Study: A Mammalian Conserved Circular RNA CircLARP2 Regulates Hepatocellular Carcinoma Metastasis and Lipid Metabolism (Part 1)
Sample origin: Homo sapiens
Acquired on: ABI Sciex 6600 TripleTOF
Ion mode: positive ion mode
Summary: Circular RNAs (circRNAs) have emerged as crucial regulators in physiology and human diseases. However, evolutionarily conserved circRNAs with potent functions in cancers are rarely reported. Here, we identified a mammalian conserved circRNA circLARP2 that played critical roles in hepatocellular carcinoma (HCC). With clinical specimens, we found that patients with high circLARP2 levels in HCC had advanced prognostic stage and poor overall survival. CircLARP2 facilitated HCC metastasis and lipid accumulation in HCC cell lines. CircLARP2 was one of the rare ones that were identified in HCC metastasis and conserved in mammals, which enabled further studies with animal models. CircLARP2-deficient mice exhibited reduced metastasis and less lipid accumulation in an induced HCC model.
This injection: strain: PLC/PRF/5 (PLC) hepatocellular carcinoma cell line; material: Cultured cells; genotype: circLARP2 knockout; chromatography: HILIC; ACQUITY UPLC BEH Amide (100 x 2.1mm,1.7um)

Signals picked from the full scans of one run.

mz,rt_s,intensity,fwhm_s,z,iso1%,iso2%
724.960,294,5.8e3,3,-,-,-
147.042,294,5.7e3,4,-,-,-
477.924,294,4.6e3,3,-,-,-
988.779,294,4.1e3,3,-,-,-
1084.752,294,3.2e3,3,-,-,-
648.930,294,2.4e3,4,-,-,-
732.903,294,2.3e3,3,-,-,-
653.931,294,2.2e4,3,-,-,-
136.075,294,2.2e4,6,-,-,-
279.975,294,1.6e4,5,-,-,-
872.827,294,1.4e4,3,-,-,-
459.952,294,1.2e4,3,-,-,-
776.849,294,1.1e4,3,-,-,-
118.086,294,1.0e4,6,-,-,-
473.952,294,9.8e3,3,-,-,-
221.042,294,9.0e3,8,-,-,-
655.910,294,8.7e3,3,-,-,-
495.026,294,8.3e3,3,-,-,-
123.043,294,7.6e3,6,-,-,-
457.977,294,6.4e3,3,-,-,-
737.910,294,6.3e3,3,-,-,-
136.521,294,5.8e3,9,-,-,-
119.049,294,5.4e3,6,-,-,-
279.109,294,5.0e3,3,-,-,-
617.947,294,4.9e3,3,-,-,-
218.268,294,2.8e3,3,-,-,-
717.959,295,2.0e4,2,-,-,-
637.958,295,2.0e4,3,-,-,-
360.001,295,1.9e4,4,-,-,-
840.882,295,1.9e4,3,-,-,-
662.901,295,1.8e4,4,-,-,-
539.982,295,1.5e4,4,-,-,-
72.080,295,1.4e4,6,-,-,-
760.879,295,1.3e4,3,-,-,-
443.978,295,1.2e4,4,-,-,-
815.936,295,1.1e4,3,-,-,-
582.896,295,8.0e3,3,-,-,-
543.953,295,7.4e3,3,-,-,-
842.883,295,7.1e3,3,-,-,-
222.013,295,5.4e3,3,-,-,-
160.900,295,5.4e3,3,-,-,-
361.977,295,4.7e3,3,-,-,-
241.006,295,4.4e3,4,-,-,-
325.025,295,4.3e3,4,-,-,-
222.942,295,3.2e3,4,-,-,-
701.985,296,2.0e4,3,-,-,-
783.988,296,1.6e4,3,-,-,-
260.026,296,1.5e4,4,-,-,-
744.906,296,1.2e4,3,-,-,-
415.059,296,1.2e4,4,-,-,-
881.967,296,9.5e3,3,-,-,-
524.004,296,8.9e3,3,-,-,-
826.908,296,8.8e3,3,-,-,-
668.008,296,8.3e3,3,-,-,-
324.020,296,7.7e3,4,-,-,-
607.983,296,7.3e3,3,-,-,-
705.961,296,6.2e3,3,-,-,-
263.999,296,6.0e3,4,-,-,-
503.997,296,5.1e3,3,-,-,-
703.982,296,5.1e3,4,-,-,-
768.014,296,2.0e4,3,-,-,-
972.939,296,1.8e4,3,-,-,-
630.958,296,1.7e4,6,1,18,-
424.031,296,1.6e4,3,-,-,-
850.018,296,1.4e4,3,-,-,-
728.933,296,1.4e4,4,-,-,-
1054.940,296,1.3e4,2,-,-,-
932.021,296,1.2e4,3,-,-,-
892.939,296,8.3e3,3,-,-,-
947.994,296,7.6e3,3,-,-,-
689.987,296,7.3e3,3,-,-,-
771.987,296,6.8e3,3,-,-,-
1014.025,296,6.6e3,3,-,-,-
974.938,296,4.8e3,3,-,-,-
688.011,296,4.8e3,3,-,-,-
770.012,296,3.4e3,7,-,-,-
752.042,297,2.2e4,4,1,26,-
1038.968,297,2.0e4,4,1,28,-
834.041,297,1.7e4,4,1,24,-
244.053,297,1.6e4,4,-,-,-
916.042,297,1.3e4,4,1,29,21
368.974,297,1.1e4,5,-,-,-
652.031,297,1.1e4,3,-,-,-
1120.969,297,1.0e4,3,-,-,-
756.014,297,9.6e3,4,1,31,-
344.030,297,9.6e3,4,-,-,-
428.005,297,9.0e3,4,-,-,-
308.046,297,8.4e3,4,-,-,-
674.012,297,7.5e3,4,-,-,-
882.953,297,6.1e3,5,-,-,-
592.009,297,6.0e3,4,-,-,-
964.948,297,5.5e3,4,-,-,-
308.930,297,5.4e3,3,-,-,-
1080.047,297,5.4e3,4,-,-,-
248.025,297,5.1e3,5,-,-,-
838.021,297,4.9e3,4,-,-,-
447.107,297,4.8e3,3,-,-,-
1046.951,297,4.5e3,5,-,-,-
718.944,297,4.4e3,3,-,-,-
122.965,297,4.3e3,6,-,-,-
206.039,297,3.9e3,9,-,-,-
284.091,297,3.4e3,5,-,-,-
512.009,297,2.8e3,5,-,-,-
636.054,298,1.3e4,6,1,31,-
244.050,298,1.1e4,5,-,-,-
412.034,298,1.0e4,4,-,-,-
309.053,298,6.5e3,9,-,-,-
718.059,298,6.0e3,6,-,-,-
145.051,298,4.8e3,5,-,-,-
800.067,298,4.1e3,3,1,58,-
800.946,298,3.9e3,7,-,-,-
1071.982,298,3.3e3,3,-,-,-
1162.052,298,3.1e3,3,-,-,-
1104.998,298,2.2e4,5,1,32,16
900.075,298,2.0e4,6,1,23,-
408.054,298,1.3e4,6,-,-,-
658.037,298,1.1e4,6,1,25,-
652.089,298,1.1e4,4,-,-,-
982.075,298,1.0e4,5,1,32,-
576.036,298,8.6e3,6,-,-,-
1064.076,298,7.4e3,11,-,-,-
447.168,298,7.0e3,3,-,-,-
365.165,298,6.9e3,5,-,-,-
511.221,298,6.8e3,3,-,-,-
406.081,298,5.2e3,4,-,-,-
734.090,298,4.6e3,3,-,-,-
941.493,298,4.0e3,3,-,-,-
165.013,298,3.8e3,6,-,-,-
1128.959,298,3.6e3,5,-,-,-
504.059,298,3.1e3,3,-,-,-
900.980,298,3.1e3,7,-,-,-
324.078,299,1.8e4,6,1,17,-
892.005,299,1.3e4,8,-,-,-
1186.997,299,1.3e4,6,-,-,-
740.040,299,1.1e4,7,1,27,-
718.116,299,1.0e4,5,-,-,-
728.004,299,8.5e3,9,-,-,-
822.044,299,7.4e3,5,-,-,-
800.120,299,7.2e3,5,-,-,-
899.994,299,5.5e3,5,-,-,-
904.053,299,5.4e3,4,-,-,-
595.977,299,4.2e3,6,-,-,-
986.049,299,3.4e3,6,-,-,-
1146.071,299,2.8e3,12,-,-,-
390.108,300,2.1e4,5,-,-,-
810.007,300,1.5e4,7,-,-,-
933.007,300,1.4e4,7,-,-,-
1015.011,300,1.1e4,6,-,-,-
1056.008,300,9.8e3,6,-,-,-
1097.010,300,9.6e3,7,2,75,-
768.999,300,9.2e3,6,2,48,-
1138.011,300,7.8e3,7,2,81,-
851.504,300,7.5e3,7,2,73,-
397.075,300,7.5e3,5,-,-,-
933.508,300,6.9e3,7,-,-,-
595.968,300,4.9e3,7,-,-,-
949.995,300,3.5e3,6,-,-,-
964.075,300,2.8e3,5,-,-,-
780.988,300,2.8e3,5,-,-,-
809.997,300,1.3e4,7,2,50,-
498.000,300,1.2e4,6,1,17,-
1179.007,300,7.4e3,5,-,-,-
375.097,300,6.9e3,4,-,-,-
747.069,300,6.7e3,5,-,-,-
583.072,300,6.7e3,5,-,-,-
415.992,300,6.4e3,8,-,-,-
665.067,300,6.2e3,4,1,56,-
911.074,300,5.2e3,4,-,-,-
829.071,300,3.8e3,5,-,-,-
728.503,300,3.2e3,6,-,-,-
736.964,300,3.1e3,15,-,-,-
135.002,300,2.6e3,11,-,-,-
333.988,301,1.5e4,6,-,-,-
974.019,301,1.1e4,3,2,59,-
497.992,301,1.0e4,6,1,19,-
169.984,301,9.2e3,6,-,-,-
662.002,301,9.2e3,7,1,27,-
501.061,301,7.0e3,3,-,-,-
1015.518,301,5.8e3,5,-,-,-
419.060,301,5.5e3,5,-,-,-
534.048,301,3.6e3,7,-,-,-
873.537,301,3.4e3,4,-,-,-
654.963,301,2.9e3,9,-,-,-
953.544,301,2.7e3,5,-,-,-
620.967,302,1.4e4,15,-,-,-
743.999,302,9.7e3,5,1,18,-
892.504,302,7.5e3,8,2,79,-
1056.511,302,7.5e3,4,-,-,-
1040.022,302,5.3e3,5,-,-,-
581.000,302,5.3e3,5,-,-,-
934.007,302,5.2e3,5,-,-,-
616.054,302,4.6e3,8,-,-,-
818.969,302,4.0e3,7,-,-,-
490.957,302,3.1e3,9,-,-,-
572.958,302,2.6e3,11,-,-,-
418.987,302,2.4e3,8,-,-,-
698.053,302,2.3e3,7,-,-,-
225.034,302,7.1e3,13,-,-,-
826.004,302,5.2e3,5,1,31,-
244.953,302,3.5e3,9,-,-,-
188.999,303,2.0e4,28,-,-,-
784.970,303,1.8e4,10,-,-,-
567.991,303,1.3e4,6,-,-,-
785.986,303,5.2e3,5,-,-,-
390.987,303,4.3e3,7,-,-,-
329.017,303,3.4e3,12,-,-,-
519.013,303,3.2e3,11,-,-,-
104.672,303,3.0e3,7,-,-,-
493.026,303,3.0e3,5,-,-,-
1068.050,303,2.7e3,9,-,-,-
590.992,303,2.7e3,11,-,-,-
786.977,303,2.5e3,5,-,-,-
596.155,303,2.4e3,7,-,-,-
472.994,303,2.4e3,5,-,-,-
772.994,304,1.0e4,11,-,-,-
1116.684,304,9.1e3,2,-,-,-
500.989,304,4.2e3,14,-,-,-
1060.011,304,4.2e3,5,-,-,-
911.001,304,3.8e3,6,-,-,-
1056.505,304,2.6e3,5,-,-,-
575.022,304,2.6e3,5,-,-,-
765.022,304,2.3e3,7,-,-,-
268.167,304,2.1e4,28,-,-,-
731.998,304,1.5e4,8,1,14,-
567.985,304,1.5e4,5,-,-,-
679.512,304,1.2e4,14,-,-,-
978.008,304,6.1e3,7,1,33,-
635.044,304,6.0e3,13,-,-,-
389.042,304,4.9e3,5,-,-,-
829.005,304,3.3e3,7,-,-,-
553.044,304,2.5e3,12,-,-,-
967.529,305,1.1e4,7,-,-,-
586.022,305,6.6e3,7,-,-,-
676.897,305,6.1e3,7,-,-,-
870.361,305,3.7e3,5,-,-,-
504.016,305,3.6e3,5,-,-,-
508.987,305,3.3e3,9,-,-,-
70.065,305,3.1e3,4,-,-,-
914.033,305,2.6e3,4,-,-,-
870.536,306,2.1e4,5,1,21,-
788.533,306,2.1e4,5,-,-,-
379.082,306,1.4e4,4,-,-,-
431.657,306,1.2e4,19,-,-,-
1117.046,306,1.0e4,7,-,-,-
1075.547,306,9.0e3,6,1,45,-
922.133,306,5.5e3,6,-,-,-
340.008,306,4.8e3,5,-,-,-
665.535,306,4.6e3,4,-,-,-
206.072,306,4.2e3,6,-,-,-
650.490,306,4.0e3,5,2,50,-
624.534,306,3.9e3,4,-,-,-
406.041,306,2.1e4,5,1,19,-
653.048,306,1.9e4,8,-,-,-
911.540,306,1.8e4,5,1,28,-
829.540,306,1.7e4,6,-,-,-
952.538,306,1.5e4,5,2,82,-
1034.541,306,1.3e4,4,2,84,-
747.539,306,1.1e4,5,-,-,-
706.535,306,1.0e4,5,2,45,-
871.038,306,9.8e3,8,1,23,-
1157.541,306,9.2e3,6,1,31,-
1198.543,306,6.8e3,5,-,-,-
543.085,306,6.3e3,4,-,-,-
789.088,306,6.0e3,4,-,-,-
116.071,306,6.0e3,4,-,-,-
374.957,306,5.9e3,4,-,-,-
1145.067,306,4.7e3,5,-,-,-
1011.031,306,3.3e3,14,-,-,-
242.037,307,1.7e4,5,-,-,-
993.544,307,1.5e4,4,1,34,-
747.529,307,1.2e4,6,-,-,-
1075.540,307,1.1e4,5,1,38,-
625.091,307,1.0e4,5,1,41,-
595.152,307,9.2e3,25,-,-,-
1134.703,307,4.3e3,3,-,-,-
1162.375,307,4.3e3,5,-,-,-
272.006,307,4.2e3,9,-,-,-
1131.526,308,9.5e3,7,-,-,-
676.892,308,7.9e3,7,-,-,-
840.389,308,6.8e3,11,1,30,-
1089.372,308,5.3e3,7,-,-,-
721.515,308,4.8e3,14,-,-,-
1117.546,308,3.8e3,7,-,-,-
1052.703,308,3.3e3,3,-,-,-
998.036,308,3.2e3,3,-,-,-
243.096,308,3.0e3,5,-,-,-
978.498,308,2.9e3,9,-,-,-
204.056,308,2.7e3,5,-,-,-
980.692,308,2.5e3,4,-,-,-
1101.516,308,3.3e3,8,-,-,-
1144.690,309,5.7e3,9,-,-,-
639.064,309,4.1e3,3,-,-,-
1036.046,309,3.2e3,5,-,-,-
954.046,309,2.7e3,7,-,-,-
862.035,309,2.5e3,8,-,-,-
1158.049,310,1.8e4,4,1,36,18
919.026,310,1.5e4,4,-,-,-
929.525,310,1.1e4,4,1,41,-
714.024,310,6.1e3,4,-,-,-
1030.365,310,5.6e3,3,-,-,-
1176.030,310,5.4e3,4,-,-,-
789.539,310,4.5e3,7,-,-,-
393.059,310,4.4e3,3,-,-,-
937.499,310,4.3e3,8,-,-,-
1140.034,310,3.9e3,3,-,-,-
766.504,310,3.9e3,3,-,-,-
1199.555,310,3.4e3,4,-,-,-
1026.040,310,3.3e3,5,-,-,-
1132.024,310,3.1e3,8,-,-,-
493.017,310,2.4e3,7,-,-,-
442.005,310,2.2e4,4,-,-,-
1123.536,310,2.1e4,3,1,26,-
1016.018,310,2.1e4,4,1,29,16
713.520,310,1.9e4,4,-,-,-
1082.537,310,1.9e4,3,2,67,-
1164.538,310,1.5e4,4,2,73,-
806.517,310,1.4e4,3,2,63,-
195.995,310,1.4e4,4,-,-,-
837.026,310,1.4e4,4,-,-,-
1042.033,310,1.4e4,4,-,-,-
1001.031,310,1.4e4,4,-,-,-
847.515,310,1.3e4,4,1,39,-
724.512,310,1.2e4,3,-,-,-
888.515,310,1.2e4,3,-,-,-
1098.028,310,1.1e4,3,1,35,-
682.019,310,9.9e3,18,-,-,-
1011.522,310,9.2e3,2,2,72,-
1180.028,310,8.7e3,3,-,-,-
683.509,310,8.7e3,3,-,-,-
1134.528,310,8.4e3,4,2,76,-
1052.525,310,8.3e3,4,2,81,-
1093.522,310,8.2e3,4,2,70,-
766.019,310,7.9e3,3,-,-,-
971.030,310,7.5e3,4,-,-,-
1139.704,310,6.7e3,4,-,-,-
1139.364,310,6.6e3,3,-,-,-
1194.035,310,6.5e3,3,3,113,-
975.361,310,6.4e3,3,-,-,-
1057.361,310,6.0e3,3,-,-,-
1108.049,310,3.5e3,7,-,-,-
1167.372,310,3.4e3,5,-,-,-
844.520,311,1.1e4,13,-,-,-
878.029,311,1.0e4,3,2,69,-
1175.531,311,7.7e3,3,-,-,-
1166.703,311,6.0e3,3,-,-,-
1167.040,311,5.8e3,3,-,-,-
1171.359,311,5.6e3,10,-,-,-
1092.028,311,5.5e3,18,-,-,-
673.020,311,5.3e3,3,-,-,-
1174.033,311,4.1e3,19,-,-,-
269.799,312,3.2e3,20,-,-,-
1085.635,312,2.3e3,11,-,-,-
602.032,312,1.9e4,3,-,-,-
520.034,312,1.3e4,3,-,-,-
684.043,312,1.0e4,3,-,-,-
274.026,312,7.1e3,3,-,-,-
106.995,312,3.4e3,13,-,-,-
1198.364,313,1.8e4,8,-,-,-
1116.693,313,1.8e4,8,-,-,-
925.690,313,5.4e3,10,-,-,-
192.023,313,5.4e3,3,-,-,-
1116.362,314,1.9e4,9,-,-,-
1143.696,314,1.7e4,10,1,31,-
1034.686,314,1.6e4,10,-,-,-
1117.030,314,1.3e4,8,-,-,-
855.499,314,1.2e4,16,-,-,-
186.421,314,1.1e4,20,-,-,-
721.017,314,1.1e4,12,-,-,-
1144.364,314,1.1e4,13,-,-,-
897.685,314,9.5e3,13,1,13,-
1007.359,314,7.6e3,9,-,-,-
980.359,314,7.2e3,12,-,-,-
953.020,314,7.0e3,6,-,-,-
898.016,314,6.5e3,7,-,-,-
1114.987,314,5.4e3,16,-,-,-
938.004,314,4.8e3,15,-,-,-
650.999,314,3.6e3,6,-,-,-
677.894,314,3.2e3,11,-,-,-
1109.527,314,2.7e3,7,-,-,-
1019.002,314,1.8e4,14,1,28,-
1144.025,314,1.6e4,8,1,18,-
1142.006,314,1.3e4,15,1,39,-
732.493,314,1.2e4,9,-,-,-
1019.507,314,1.0e4,14,1,12,-
1101.016,314,1.0e4,7,2,90,-
638.510,314,9.4e3,14,-,-,-
1142.508,314,7.9e3,7,-,-,-
898.034,314,7.8e3,9,-,-,-
1010.031,314,7.5e3,21,-,-,-
1195.992,314,5.7e3,16,1,31,-
1015.017,314,4.1e3,5,-,-,-
1151.680,314,3.7e3,5,3,135,-
1042.347,314,3.4e3,4,-,-,-
1070.011,314,2.8e3,6,-,-,-
978.002,315,1.7e4,14,-,-,-
1062.026,315,1.5e4,10,-,-,-
1060.005,315,1.4e4,14,2,74,-
980.025,315,1.3e4,8,-,-,-
773.501,315,1.2e4,8,1,15,-
952.690,315,1.0e4,13,-,-,-
